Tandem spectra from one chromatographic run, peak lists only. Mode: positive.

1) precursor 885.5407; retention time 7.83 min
608.504   12 / 607.500   29 / 591.496   5 / 590.491   16 / 589.488   40 / 508.411   6 / 507.407   18 / 469.385   5 / 468.381   32 / 467.378   100 / 313.275   9 / 277.219   10 / 239.238   4 / 109.104   3

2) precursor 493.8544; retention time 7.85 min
184.077   100 / 117.095   52

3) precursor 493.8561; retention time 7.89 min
447.301   31 / 184.075   100 / 175.134   55 / 117.092   95

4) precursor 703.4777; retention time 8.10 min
703.478   100 / 701.464   14 / 700.449   1 / 409.259   1 / 407.242   1 / 373.238   1 / 353.228   1 / 351.211   1 / 270.310   1 / 184.073   6 / 177.114   1 / 175.131   1 / 133.088   1 / 117.091   1

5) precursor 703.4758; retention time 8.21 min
703.476   100 / 701.460   36 / 700.444   4 / 603.387   1 / 409.255   2 / 407.239   1 / 391.246   2 / 353.227   2 / 351.215   1 / 335.256   1 / 335.218   1 / 317.207   3 / 184.073   9 / 117.091   1

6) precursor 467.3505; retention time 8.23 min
467.350   100 / 351.176   2 / 184.072   2

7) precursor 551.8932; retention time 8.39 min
549.375   37 / 505.327   40 / 487.328   24 / 447.293   44 / 389.251   23 / 371.240   35 / 331.210   21 / 313.197   24 / 255.153   22 / 233.175   40 / 184.072   99 / 175.134   100 / 117.091   82 / 104.108   47

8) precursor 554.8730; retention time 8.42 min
554.871   100 / 553.360   2 / 552.671   2 / 552.364   3 / 505.333   4 / 448.287   2 / 447.293   6 / 389.252   5 / 331.211   3 / 313.193   4 / 255.159   2 / 184.073   5 / 175.132   4 / 117.091   6

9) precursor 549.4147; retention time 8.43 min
546.857   66 / 546.350   53 / 505.336   34 / 447.291   44 / 390.251   25 / 389.252   30 / 331.209   28 / 313.202   39 / 233.178   35 / 184.075   89 / 175.133   49 / 157.119   42 / 157.097   28 / 117.090   100

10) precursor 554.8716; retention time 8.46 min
554.872   100 / 553.361   25 / 552.399   4 / 552.365   5 / 505.336   8 / 447.295   9 / 389.250   8 / 387.242   3 / 332.220   4 / 331.209   5 / 313.197   6 / 184.073   11 / 175.134   8 / 117.091   7

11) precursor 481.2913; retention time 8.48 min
481.289   100 / 373.229   4 / 356.224   13 / 355.222   43 / 184.071   6

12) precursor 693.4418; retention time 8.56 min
693.443   84 / 675.440   5 / 614.481   5 / 613.475   7 / 597.473   11 / 596.470   37 / 595.469   100 / 577.458   4 / 540.451   9 / 539.443   21 / 522.436   6 / 521.432   14 / 184.071   16 / 155.008   4

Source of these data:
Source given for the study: food metagenome
Mass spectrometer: maXis
Preparation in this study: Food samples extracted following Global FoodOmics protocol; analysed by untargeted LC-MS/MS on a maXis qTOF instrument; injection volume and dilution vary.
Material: soylent
Method: dilution 1x
Study: GFOP - subsets - Qemistree
